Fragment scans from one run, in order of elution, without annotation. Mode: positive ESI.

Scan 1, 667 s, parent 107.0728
(107.0728, 100)
(84.7271, 8)
(70.1065, 7)

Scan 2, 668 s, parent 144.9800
(121.9660, 100)
(62.9294, 14)
(103.9555, 11)

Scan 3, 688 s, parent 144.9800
(121.9660, 100)
(62.9293, 19)
(103.9555, 15)

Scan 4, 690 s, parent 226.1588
(85.7778, 100)
(177.9814, 96)
(59.5323, 89)
(64.2040, 88)
(65.3542, 83)
(84.3019, 78)
(58.6389, 76)

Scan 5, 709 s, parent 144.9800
(121.9660, 100)
(62.9294, 20)
(103.9555, 17)
(144.9820, 3)

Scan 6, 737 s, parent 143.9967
(84.9597, 100)
(122.0191, 64)
(120.0234, 40)
(121.9660, 27)
(102.9701, 21)
(97.0074, 12)
(62.9294, 7)
(120.9806, 6)
(102.9479, 6)
(120.9653, 4)
(103.9558, 4)
(78.9973, 4)

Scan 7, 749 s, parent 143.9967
(84.9597, 100)
(122.0191, 34)
(120.0235, 25)
(102.9702, 18)
(97.0076, 8)
(120.9805, 7)
(102.9481, 6)
(121.9660, 6)
(125.9643, 4)
(126.9556, 4)
(84.9377, 4)
(83.9299, 3)

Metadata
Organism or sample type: Rattus norvegicus
Mass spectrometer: Q Exactive
Study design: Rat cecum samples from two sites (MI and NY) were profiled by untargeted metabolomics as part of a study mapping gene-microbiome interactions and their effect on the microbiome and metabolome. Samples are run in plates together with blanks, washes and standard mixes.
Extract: 50% MeOH
Material: cecum
Method: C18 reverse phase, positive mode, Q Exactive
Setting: site NY
Dataset: CMI - SEED - Cecum Metabolomics
MassIVE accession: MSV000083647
